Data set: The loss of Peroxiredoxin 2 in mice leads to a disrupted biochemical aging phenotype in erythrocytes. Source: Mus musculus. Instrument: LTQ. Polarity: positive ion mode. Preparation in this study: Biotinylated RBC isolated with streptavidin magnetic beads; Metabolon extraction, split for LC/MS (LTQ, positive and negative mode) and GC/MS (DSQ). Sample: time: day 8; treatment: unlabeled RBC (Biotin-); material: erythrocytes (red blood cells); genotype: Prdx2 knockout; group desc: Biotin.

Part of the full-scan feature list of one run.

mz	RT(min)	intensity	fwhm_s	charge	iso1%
726.3	4.82	5.5e5	2	1	40
605.6	4.82	1.9e5	3	-	-
728.2	4.82	1.7e5	2	1	24
903.3	4.82	1.6e5	2	1	44
722.7	4.82	1.3e5	2	-	-
914.3	4.82	9.0e4	4	1	74
623.0	4.83	5.3e5	2	-	-
743.9	4.83	4.6e5	2	1	63
623.8	4.83	3.9e5	2	1	21
735.1	4.83	3.9e5	2	1	72
631.0	4.83	2.8e5	2	1	60
613.0	4.83	2.2e5	2	-	-
731.5	4.83	1.3e5	2	1	64
620.2	4.83	1.2e5	2	1	56
925.3	4.83	8.9e4	2	-	-
604.0	4.83	7.3e4	2	-	-
630.3	4.84	7.3e5	2	-	-
637.7	4.84	6.9e5	2	1	46
752.7	4.84	3.3e5	2	-	-
549.2	4.84	2.2e5	2	1	41
762.5	4.84	1.9e5	2	-	-
947.4	4.84	1.6e5	1	1	17
936.4	4.84	1.4e5	2	1	60
542.7	4.84	1.3e5	2	1	44
634.7	4.84	1.3e5	3	1	41
758.2	4.84	1.0e5	3	-	-
749.2	4.84	1.0e5	2	1	52
627.4	4.84	9.1e4	4	-	-
228.2	4.84	8.2e4	2	-	-
628.0	4.84	7.6e4	3	-	-
645.7	4.84	4.0e5	2	1	31
645.0	4.84	3.8e5	2	-	-
770.4	4.84	3.1e5	2	1	46
779.2	4.84	2.2e5	2	1	56
561.7	4.84	1.7e5	2	-	-
660.4	4.84	1.7e5	2	1	29
639.2	4.84	1.2e5	2	-	-
640.8	4.84	9.7e4	3	-	-
775.6	4.84	7.2e4	2	-	-
667.0	4.85	3.0e5	2	-	-
787.9	4.85	2.2e5	1	1	52
568.6	4.85	1.8e5	2	1	51
562.4	4.85	1.5e5	2	1	54
664.2	4.85	1.2e5	3	-	-
668.7	4.85	1.2e5	1	1	49
649.4	4.85	1.1e5	3	1	61
789.8	4.85	9.6e4	2	1	17
674.4	4.86	3.5e5	2	1	52
574.3	4.86	2.8e5	2	-	-
681.6	4.86	2.7e5	2	1	54
586.9	4.86	2.5e5	2	1	46
580.7	4.86	2.0e5	1	-	-
575.0	4.86	2.0e5	1	-	-
593.2	4.86	1.5e5	2	-	-
796.7	4.86	1.4e5	2	1	80
805.5	4.86	1.4e5	2	-	-
594.1	4.86	1.2e5	3	-	-
814.4	4.86	1.2e5	2	-	-
671.3	4.86	1.1e5	1	-	-
823.1	4.86	1.1e5	2	1	70
657.1	4.86	9.6e4	2	1	43
690.6	4.86	8.9e4	2	-	-
599.6	4.86	2.5e5	2	-	-
696.4	4.86	1.7e5	1	1	65
703.7	4.86	1.6e5	1	1	61
592.8	4.86	1.5e5	4	-	-
612.7	4.86	1.1e5	2	-	-
711.0	4.86	1.1e5	2	-	-
718.5	4.87	1.7e5	2	-	-
612.1	4.87	1.3e5	2	-	-
619.3	4.87	1.2e5	2	-	-
613.4	4.87	9.7e4	2	-	-
719.8	4.87	9.1e4	2	-	-
725.8	4.87	8.3e4	1	-	-
712.5	4.87	7.8e4	2	-	-
186.2	4.88	6.6e5	2	1	14
418.1	4.90	1.3e5	1	-	-
225.2	4.91	1.3e5	2	-	-
403.9	4.91	9.1e4	2	1	25
218.1	4.92	9.0e4	3	1	26
344.3	4.93	2.5e5	2	1	23
288.3	4.93	1.9e5	2	1	26
304.2	4.93	7.9e4	2	-	-
498.2	4.93	7.6e4	3	1	27
542.2	4.94	1.0e5	2	1	30
377.3	4.95	9.8e4	2	1	25
356.1	4.95	8.4e4	2	1	33
418.1	4.95	8.0e4	2	-	-
347.0	4.96	2.3e5	2	1	36
346.0	4.97	1.3e5	2	-	-
332.2	5.01	2.6e5	3	1	35
248.0	5.04	2.2e5	2	1	17
231.1	5.04	9.1e4	2	-	-
253.2	5.04	8.7e4	2	-	-
130.2	5.04	8.6e4	95	-	-
292.0	5.04	4.0e5	2	1	17
297.2	5.04	1.6e5	2	1	23
202.0	5.04	8.5e4	6	-	-
372.3	5.05	1.5e5	1	1	23
300.2	5.06	3.4e5	1	1	20
232.0	5.06	4.2e5	2	1	17
263.9	5.06	2.9e5	2	1	16
269.2	5.06	1.8e5	2	-	-
215.1	5.07	1.3e5	2	-	-
237.2	5.08	8.7e4	2	1	23
302.3	5.08	4.2e5	1	1	21
424.4	5.08	1.7e5	2	1	36
286.0	5.08	1.6e5	2	1	23
254.1	5.08	1.5e5	2	-	-
291.2	5.08	1.2e5	2	-	-
448.3	5.08	9.8e4	2	1	46
431.9	5.10	4.4e6	2	1	23
437.2	5.10	6.6e5	2	1	27
474.0	5.10	3.1e5	2	1	31
446.1	5.10	1.3e5	2	1	29
854.8	5.10	7.8e4	2	-	-
431.3	5.10	2.2e5	3	-	-
400.4	5.11	2.2e6	2	1	26
234.1	5.11	1.3e5	4	1	21
217.1	5.11	1.0e5	4	-	-
239.2	5.11	8.7e4	4	-	-
415.2	5.12	8.6e4	2	-	-
426.4	5.12	8.5e5	2	1	25
417.0	5.12	4.4e5	2	-	-
419.1	5.12	3.5e5	6	1	34
416.0	5.12	3.3e5	2	-	-
251.1	5.12	1.2e5	2	-	-
422.2	5.12	1.0e5	2	-	-
423.3	5.12	1.0e5	2	-	-
440.3	5.12	8.5e4	2	-	-
399.2	5.12	7.4e4	2	-	-
441.3	5.13	1.2e5	8	1	31
430.4	5.14	1.1e5	2	-	-
261.9	5.14	3.6e6	2	1	15
245.0	5.14	1.2e6	1	-	-
267.2	5.14	8.0e5	2	1	17
510.8	5.14	2.7e5	1	1	17
685.0	5.14	1.5e5	2	1	47
362.1	5.15	1.4e5	2	-	-
216.1	5.15	1.3e5	3	-	-
367.3	5.15	9.8e4	2	-	-
428.4	5.16	5.8e5	1	1	28
404.0	5.16	1.1e5	2	-	-
246.0	5.16	7.2e6	2	1	15
277.9	5.16	5.2e6	2	1	16
283.2	5.16	1.6e6	2	1	14
277.1	5.16	9.9e5	2	-	-
228.4	5.16	5.3e5	1	-	-
260.0	5.16	1.8e5	2	-	-
229.2	5.17	2.0e6	2	1	13
251.2	5.17	3.7e5	2	1	16
276.2	5.17	1.1e5	2	-	-
542.3	5.17	1.1e5	2	-	-
762.3	5.17	2.3e5	2	-	-
354.2	5.18	1.5e7	2	1	19
336.8	5.18	5.4e5	2	1	25
368.4	5.18	8.2e4	2	-	-
359.3	5.19	4.1e6	2	1	19
732.3	5.19	1.5e5	1	1	37
336.2	5.19	8.6e4	3	-	-
384.2	5.19	2.6e5	2	-	-
389.3	5.19	1.5e5	2	1	40
375.1	5.19	8.5e4	3	-	-
324.3	5.20	2.9e7	1	1	25
323.6	5.20	4.4e6	1	-	-
647.0	5.20	3.7e6	1	1	40
346.3	5.20	2.8e6	1	1	23
669.2	5.20	1.9e6	1	1	42
377.4	5.20	3.8e5	1	1	18
322.3	5.20	3.5e5	1	-	-
345.4	5.20	2.6e5	1	-	-
340.9	5.20	2.6e5	2	1	25
764.2	5.20	2.0e5	3	1	56
667.4	5.20	1.4e5	3	-	-
376.3	5.20	1.4e5	2	-	-
340.1	5.20	1.1e5	2	-	-
363.1	5.20	7.4e4	2	-	-
646.2	5.21	5.9e5	1	-	-
668.5	5.21	3.9e5	2	-	-
383.0	5.21	2.4e5	2	-	-
777.0	5.21	9.8e4	3	-	-
321.3	5.21	9.2e4	2	-	-
746.3	5.21	1.4e6	2	1	42
778.0	5.21	2.7e5	2	1	47
768.4	5.21	1.0e5	2	1	57
320.3	5.21	9.5e4	2	-	-
235.2	5.22	7.6e4	2	-	-
760.3	5.23	1.8e5	2	-	-
260.0	5.24	5.3e5	2	1	16
297.2	5.24	2.2e5	2	1	21
292.0	5.24	2.1e5	2	1	26
367.3	5.24	1.3e5	2	-	-
259.3	5.24	1.1e5	3	-	-
242.4	5.24	1.1e5	2	-	-
362.1	5.24	1.0e5	2	-	-
258.1	5.24	7.2e4	2	-	-
243.1	5.25	1.8e5	2	-	-
291.4	5.25	1.1e5	2	-	-
660.3	5.25	9.3e4	2	1	44
365.2	5.25	8.8e4	2	-	-
774.3	5.26	2.1e5	2	1	36
546.2	5.26	1.1e5	2	1	43
272.1	5.27	1.0e5	2	-	-
441.3	5.27	3.3e5	6	1	33
322.3	5.27	2.2e5	2	-	-
419.0	5.28	1.2e6	5	1	27
329.9	5.28	1.0e6	2	1	21
859.0	5.28	5.0e5	4	1	50
435.0	5.28	2.9e5	2	-	-
853.6	5.28	2.5e5	4	1	50
335.2	5.28	2.2e5	2	-	-
313.1	5.28	2.2e5	2	1	32
752.7	5.28	2.1e5	2	-	-
329.2	5.28	1.7e5	2	-	-
372.0	5.28	1.3e5	2	1	22
852.6	5.28	1.3e5	3	-	-
747.5	5.28	1.1e5	2	-	-
748.5	5.28	8.4e4	3	-	-
477.9	5.29	2.0e5	5	1	32
290.1	5.29	1.3e5	2	-	-
279.0	5.30	1.0e6	2	1	20
853.1	5.30	2.5e5	4	-	-
338.0	5.30	1.9e5	2	-	-
434.3	5.30	1.8e5	3	-	-
713.5	5.30	1.5e5	2	1	34
718.9	5.30	1.5e5	2	1	46
301.2	5.30	1.5e5	2	-	-
295.4	5.30	1.1e5	2	-	-
852.1	5.30	8.0e4	3	-	-
435.6	5.30	4.6e5	5	-	-
376.1	5.30	1.6e5	2	-	-
386.2	5.30	1.0e5	3	-	-
274.0	5.31	1.2e6	2	1	14
257.2	5.31	3.7e5	2	1	20
305.8	5.31	3.3e5	2	-	-
311.3	5.31	3.0e5	2	1	24
399.2	5.31	2.7e5	1	-	-
729.0	5.31	1.2e5	3	-	-
421.2	5.31	1.2e5	4	-	-
458.0	5.31	8.6e4	2	1	45
256.3	5.31	7.6e4	2	-	-
728.6	5.32	1.4e5	2	-	-
273.3	5.32	1.3e5	4	-	-
742.5	5.33	1.2e5	8	-	-
200.2	5.33	7.3e4	4	-	-
400.1	5.35	5.3e5	2	1	42
376.1	5.35	1.6e5	2	-	-
405.3	5.35	1.4e5	2	1	35
292.1	5.35	1.1e5	2	-	-
381.2	5.35	9.7e4	4	-	-
756.4	5.35	7.7e4	3	-	-
290.1	5.36	2.0e5	3	-	-
396.1	5.36	6.2e5	3	1	31
550.7	5.37	2.3e5	2	-	-
380.1	5.37	1.7e5	2	-	-
288.1	5.37	1.5e5	2	-	-
302.1	5.37	1.5e5	2	-	-
344.1	5.37	1.3e5	3	-	-
382.2	5.37	1.2e5	2	-	-
271.1	5.37	1.1e5	2	-	-
385.3	5.37	9.1e4	3	-	-
791.5	5.37	7.8e4	5	-	-
500.1	5.37	7.7e4	2	-	-
520.1	5.38	4.1e5	2	1	29
304.1	5.38	2.0e5	2	-	-
303.3	5.38	1.1e5	2	-	-
305.2	5.38	7.7e4	2	-	-
300.1	5.39	8.4e4	5	-	-
768.5	5.40	3.1e5	6	1	47
790.5	5.40	1.4e5	6	-	-
214.3	5.40	2.8e5	2	1	22
782.4	5.40	1.5e5	4	1	46
348.1	5.40	1.0e5	2	-	-
352.1	5.41	1.3e5	2	-	-
472.1	5.42	3.6e5	2	1	33
477.4	5.42	1.2e5	2	-	-
380.2	5.42	1.4e5	2	-	-
526.1	5.43	1.3e6	1	1	31
548.2	5.43	2.1e5	1	1	34
772.5	5.43	1.2e5	5	1	59
444.1	5.43	8.5e4	4	-	-
285.2	5.43	7.3e4	2	-	-
544.3	5.44	4.9e5	1	1	26
470.2	5.44	2.0e5	1	1	46
566.3	5.44	1.3e5	1	1	36
502.1	5.44	2.8e6	1	1	30
524.3	5.44	4.5e5	1	1	37
450.1	5.44	9.0e4	4	-	-
438.3	5.44	8.5e4	1	1	46
520.3	5.45	6.0e5	2	1	32
542.4	5.45	1.6e5	2	1	38
478.1	5.45	1.8e5	2	1	31
766.4	5.45	9.0e4	3	-	-
468.1	5.45	7.5e4	5	-	-
426.0	5.46	5.0e5	3	1	30
634.3	5.46	2.2e5	3	-	-
431.3	5.46	1.2e5	3	1	40
722.5	5.46	1.0e5	2	1	39
379.0	5.46	8.4e4	1	-	-
414.2	5.47	6.5e5	2	1	30
528.2	5.47	3.2e5	2	1	33
546.3	5.47	2.9e5	2	1	33
590.3	5.47	2.2e5	2	1	37
318.1	5.47	1.8e5	3	1	32
382.2	5.47	1.4e5	2	-	-
530.2	5.47	1.4e5	2	1	40
678.5	5.47	8.2e4	3	-	-
550.3	5.47	7.6e4	3	-	-
411.2	5.47	7.5e4	18	-	-
458.2	5.47	5.8e5	2	1	27
366.1	5.47	2.5e5	4	-	-
463.4	5.47	2.3e5	2	1	33
507.4	5.47	1.5e5	2	1	35
418.6	5.47	1.0e5	2	-	-
307.1	5.48	1.7e6	2	1	20
323.6	5.48	4.3e5	2	-	-
329.2	5.48	3.8e5	2	1	37
365.8	5.48	3.3e5	3	-	-
520.3	5.48	2.2e5	2	-	-
370.2	5.48	1.4e5	2	-	-
322.4	5.48	1.2e5	2	-	-
630.2	5.48	7.4e4	4	-	-
407.4	5.48	7.2e4	8	-	-
470.1	5.49	3.6e5	2	1	29
102.2	5.50	4.0e5	21	-	-
828.6	5.50	1.5e5	2	1	63
130.2	5.50	9.0e4	30	-	-
527.6	5.50	7.9e4	3	-	-
794.5	5.51	3.3e5	5	-	-
302.0	5.51	1.3e5	2	-	-
303.2	5.51	9.7e4	2	-	-
320.2	5.51	8.0e4	4	-	-
496.3	5.51	6.9e5	2	1	29
428.1	5.51	6.7e5	2	1	25
518.3	5.51	2.3e5	2	-	-
362.0	5.52	5.0e5	3	1	22
420.2	5.52	2.7e5	2	1	25
454.1	5.52	2.3e5	2	1	31
425.3	5.52	1.9e5	2	-	-
433.4	5.52	1.3e5	3	-	-
472.3	5.52	8.2e4	2	1	29
679.5	5.53	1.1e5	3	-	-
361.4	5.53	9.9e4	4	-	-
795.5	5.53	1.7e5	6	-	-
367.3	5.53	1.3e5	3	-	-
345.1	5.53	1.1e5	3	-	-
680.1	5.54	3.5e5	3	1	42
522.3	5.54	3.1e5	2	1	31
663.3	5.54	2.1e5	4	1	55
332.1	5.54	1.6e5	2	1	31
594.4	5.54	8.3e4	2	-	-
530.1	5.55	9.8e5	2	1	31
816.5	5.55	9.2e5	2	1	54
832.5	5.55	6.8e5	2	1	54
856.5	5.55	5.6e5	2	1	55
544.3	5.55	4.1e5	2	-	-
766.5	5.55	4.0e5	2	1	45
756.5	5.55	3.6e5	2	1	50
480.1	5.55	2.8e5	2	1	36
753.5	5.55	1.9e5	2	-	-
391.1	5.55	1.8e5	16	-	-
552.3	5.55	1.8e5	2	1	33
790.4	5.55	1.2e5	2	1	60
815.9	5.55	1.1e5	4	-	-
685.5	5.55	8.9e4	2	1	35
518.3	5.55	1.0e6	2	1	29
243.3	5.55	1.1e5	2	1	22
469.4	5.55	1.0e5	2	-	-
160.9	5.55	8.5e4	19	-	-
496.4	5.56	1.1e6	2	1	28
340.1	5.56	2.2e5	2	1	38
356.2	5.56	1.6e5	3	1	25
464.1	5.56	2.9e5	3	1	29
810.5	5.56	2.5e5	6	1	46
292.1	5.56	1.5e5	2	1	20
744.5	5.56	1.4e5	6	1	42
454.1	5.56	1.2e5	2	-	-
336.2	5.56	1.1e5	2	-	-
380.2	5.56	9.8e4	2	-	-
665.4	5.56	9.0e4	2	1	39
442.1	5.57	1.7e6	2	1	27
447.3	5.57	2.1e5	2	1	29
522.4	5.58	2.1e5	2	-	-
480.2	5.58	1.7e5	2	-	-
732.5	5.58	1.2e5	6	-	-
270.3	5.58	8.3e4	2	-	-
834.5	5.59	3.0e5	6	1	59
734.5	5.59	2.6e5	5	1	46
694.5	5.59	8.7e4	2	-	-
346.1	5.59	8.3e4	3	-	-
706.5	5.60	3.1e5	4	1	47
806.4	5.60	2.8e5	3	1	54
650.4	5.60	9.9e4	3	1	46
728.5	5.60	8.6e4	5	-	-
703.4	5.61	4.8e5	3	1	47
731.4	5.61	2.7e5	5	-	-
725.5	5.61	1.4e5	3	1	49
828.5	5.61	7.7e4	4	-	-
764.2	5.63	1.9e5	4	1	39
723.6	5.63	1.4e5	3	1	34
